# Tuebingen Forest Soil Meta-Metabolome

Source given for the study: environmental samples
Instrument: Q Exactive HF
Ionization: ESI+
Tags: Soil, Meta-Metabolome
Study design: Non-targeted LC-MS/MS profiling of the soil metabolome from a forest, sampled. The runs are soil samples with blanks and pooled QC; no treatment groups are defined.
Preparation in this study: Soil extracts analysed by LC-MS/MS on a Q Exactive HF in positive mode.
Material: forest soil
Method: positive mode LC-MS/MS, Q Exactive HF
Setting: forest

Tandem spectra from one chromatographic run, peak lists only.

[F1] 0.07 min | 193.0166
167.0551 999
149.0954 572
149.0446 833
135.1165 546
135.0803 617
123.0805 509
121.1011 568
107.0854 950
104.0706 655
95.0857 904
93.0700 722
81.0701 668
67.0546 524
57.0704 776

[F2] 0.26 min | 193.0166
167.0555 999
149.0963 632
135.0801 653
133.1014 557
121.1010 706
119.0851 592
109.1015 558
107.0855 771
95.0859 859
93.0704 849
81.0704 739
73.0474 723
69.0704 555
57.0706 579

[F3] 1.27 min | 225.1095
225.1090 999
207.0997 207
153.0542 198
151.0746 195
135.0805 193
123.0803 188
109.1011 210
109.0649 215
107.0855 216
100.1119 192
99.0441 204
95.0859 243
81.0703 203
69.0706 188

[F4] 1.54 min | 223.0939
223.0942 721
219.8615 737
207.0998 575
205.0845 794
165.0906 572
155.9745 999
149.0231 672
123.0807 504
119.0857 638
109.0650 604
107.0856 827
95.0860 543
95.0494 638
93.0703 553

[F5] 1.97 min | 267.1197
267.1205 999
147.0800 143
145.1008 136
123.0803 154
119.0854 129
109.0649 134
99.0441 189
95.0858 163
95.0491 135
93.0700 152
81.0702 172
79.0546 140
74.0969 238
69.0704 143

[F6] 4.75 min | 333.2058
333.2040 999
317.2112 642
269.1897 777
201.0905 614
159.1171 641
147.1167 640
145.1012 657
121.1013 757
109.1014 759
107.0857 893
105.0701 612
95.0859 782
93.0702 607
81.0704 786

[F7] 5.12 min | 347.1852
347.1835 744
285.1836 596
159.1169 477
137.0963 509
133.1012 488
121.1016 631
119.0856 726
109.1015 559
107.0858 809
105.0701 609
95.0860 741
93.0705 501
81.0704 626
74.0971 999

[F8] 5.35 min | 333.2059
333.2042 741
269.1887 900
159.1166 773
147.0802 651
145.1013 633
133.1010 638
121.1013 887
119.0855 587
109.1013 712
107.0859 819
107.0494 754
95.0859 999
93.0702 743
81.0704 682

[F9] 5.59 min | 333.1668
333.1673 999
315.1956 136
287.2010 125
147.1166 138
145.1012 131
133.1013 144
121.1014 154
119.0860 123
109.1014 174
107.0859 190
105.0702 129
95.0858 195
93.0702 153
81.0704 171

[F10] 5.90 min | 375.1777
375.1740 999
359.0511 171
279.0662 168
251.0693 152
145.1016 145
137.0587 125
121.1013 166
119.0855 147
109.1010 158
107.0858 198
95.0862 229
93.0704 217
81.0704 240
74.0970 289

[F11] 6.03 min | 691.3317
661.3174 670
159.1169 586
145.1012 732
135.1169 726
133.1013 635
121.1013 563
121.0650 614
119.0857 711
107.0858 831
105.0701 618
95.0859 873
93.0704 876
81.0704 646
74.0970 999

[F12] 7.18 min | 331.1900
331.1883 999
315.1951 691
287.1992 579
285.1855 481
269.1894 694
267.1732 492
203.1066 626
147.0803 417
121.1012 599
109.1013 579
107.0860 636
95.0858 731
93.0703 518
81.0704 644

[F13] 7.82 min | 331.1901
331.1880 999
315.1956 676
287.2004 638
285.1851 486
269.1894 606
203.1065 534
121.1013 613
109.1014 584
107.0859 666
95.0860 729
93.0703 570
81.0704 732
74.0970 507
69.0705 401

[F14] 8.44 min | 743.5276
743.5262 999
429.2809 6
411.2713 7
185.8722 10
109.1012 5
107.0857 6
95.0858 8
81.0702 7
74.0969 19

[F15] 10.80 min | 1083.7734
1083.7733 999
270.9287 9
191.1804 10
173.1330 9
136.0621 13
135.1169 7
133.1017 11
121.1016 11
119.0859 9
109.1018 13
107.0859 9
95.0859 17
93.0705 12
81.0704 13

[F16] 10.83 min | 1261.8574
1261.8583 999
315.6968 7
136.0619 12
122.0811 5

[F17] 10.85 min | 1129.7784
1129.7784 999
95.0856 5

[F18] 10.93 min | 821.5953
821.5949 999
74.0970 12

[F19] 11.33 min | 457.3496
457.3516 999
303.3496 34
303.3163 49
109.1010 29
106.0498 24
97.1014 36
95.0857 36
83.0856 32
81.0701 47
74.0967 68
71.0859 37
69.0704 24
60.0450 44
57.0704 68

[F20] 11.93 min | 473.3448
473.3447 999
311.8650 19
303.3319 34
193.8236 20
175.1062 17
158.9691 18
154.0493 22
95.0859 28
81.0706 33
74.0967 59
71.0754 20
69.0704 27
57.0705 38

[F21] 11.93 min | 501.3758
501.3774 999
435.8075 23
299.0629 28
167.0559 41
121.1006 21
109.1016 23
89.0601 28
83.0859 23
81.0706 28
74.0969 64
73.0473 26
71.0860 27
57.0705 30

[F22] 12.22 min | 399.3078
399.3087 999
340.3567 45
338.3418 35
129.9878 39
97.1020 28
85.1014 39
83.0862 72
81.0700 36
74.0970 93
73.0292 28
71.0860 53
69.0705 61
57.0705 92
55.0548 47

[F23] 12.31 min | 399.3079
399.3093 999
340.3602 52
338.3431 43
303.3339 40
129.9878 42
102.0922 30
97.1012 28
88.0761 68
83.0862 53
74.0970 72
71.0863 35
69.0705 66
57.0706 79
55.0550 36

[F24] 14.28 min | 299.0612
299.0617 999
284.0309 91
283.0310 175
253.1953 163
222.9625 122
187.1112 160
173.1321 99
159.1163 102
145.1012 142
133.1007 114
131.0849 133
109.1011 97
95.0858 84
74.0969 164

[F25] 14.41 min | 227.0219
227.0197 865
171.1157 462
171.0801 714
147.0809 459
113.9637 984
95.0856 639
86.0966 470
83.0492 573
81.0700 600
69.0701 999
67.0547 561
57.0705 770
57.0341 516
55.0548 594

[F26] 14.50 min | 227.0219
227.0204 831
225.1609 406
171.0797 463
147.0805 359
113.9638 816
109.1012 415
95.0858 363
93.0704 378
86.0972 443
83.0859 501
69.0706 733
67.0547 581
57.0706 999
55.0548 644

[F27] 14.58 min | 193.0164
149.0958 687
149.0600 499
147.1170 525
135.1163 943
135.0803 470
135.0435 625
133.1010 711
121.1010 755
119.0860 532
107.0855 999
95.0858 822
93.0702 813
91.0541 529
81.0702 498

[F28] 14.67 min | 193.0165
188.9244 638
167.0553 815
135.1171 741
135.0804 644
135.0438 850
119.0856 731
109.1015 633
109.0648 591
107.0857 989
105.0702 840
95.0858 999
95.0496 610
93.0702 989
81.0704 793

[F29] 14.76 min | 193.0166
188.9242 647
149.0961 601
149.0595 781
147.1163 631
135.1166 616
135.0803 872
135.0440 862
133.1010 815
107.0854 952
105.0700 687
95.0858 999
93.0702 637
81.0704 729
57.0705 606

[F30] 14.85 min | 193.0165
188.9243 904
167.0546 733
149.0961 625
147.1165 608
135.1172 677
135.0808 630
133.1009 704
121.1008 624
119.0856 666
109.1012 666
107.0854 997
95.0858 752
93.0699 827
81.0703 999

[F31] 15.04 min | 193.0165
188.9245 723
149.0958 629
149.0594 452
147.1169 619
135.1171 494
135.0802 502
135.0437 999
121.1013 634
119.0855 612
107.0857 634
105.0701 510
95.0858 640
93.0702 882
81.0702 755

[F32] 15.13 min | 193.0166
188.9242 684
167.0555 546
149.0955 555
147.1167 587
135.0803 779
135.0442 999
133.1008 599
121.1012 539
119.0856 538
107.0856 718
105.0701 569
95.0859 736
93.0701 696
81.0701 640

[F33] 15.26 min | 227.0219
227.0209 766
219.9967 938
210.9908 638
171.0804 703
157.1009 593
113.9635 578
97.1017 546
95.0858 598
86.0968 588
83.0858 586
81.0704 599
69.0704 977
57.0704 999
55.0548 936

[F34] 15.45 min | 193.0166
167.0551 742
149.0597 621
147.1163 580
135.1169 831
133.1010 690
121.1015 867
109.1012 728
107.0859 820
105.0702 604
104.0709 635
95.0859 999
93.0702 991
81.0704 982
69.0704 625

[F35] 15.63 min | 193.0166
167.0554 930
149.0963 676
149.0444 786
135.1167 737
133.1010 747
119.0856 671
109.1013 585
107.0859 999
95.0859 813
95.0494 588
93.0701 921
91.0547 572
81.0702 716
57.0706 578

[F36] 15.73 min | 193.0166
167.0554 999
149.0958 578
149.0449 660
137.0958 584
135.1168 684
135.0805 532
121.1010 523
119.0854 685
107.0855 645
105.0701 512
95.0859 837
93.0702 848
81.0703 993
57.0704 579

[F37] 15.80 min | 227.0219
209.0331 356
171.0813 546
157.0996 369
145.1018 382
135.1192 307
121.1013 387
97.1017 335
95.0861 532
83.0859 559
69.0704 956
67.0550 307
57.0705 999
57.0341 428
55.0550 283

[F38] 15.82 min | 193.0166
167.0551 900
149.0958 673
135.1162 700
135.0806 751
133.1010 718
121.1011 650
107.0855 787
105.0703 633
104.0708 712
95.0860 890
93.0703 754
81.0703 999
69.0704 620
57.0705 795

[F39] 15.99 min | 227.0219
221.0953 447
173.1321 449
159.1172 500
145.1005 332
97.1014 357
95.0857 440
86.0968 530
83.0860 745
71.0859 447
69.0705 999
67.0551 375
57.0706 612
57.0343 345
55.0549 789
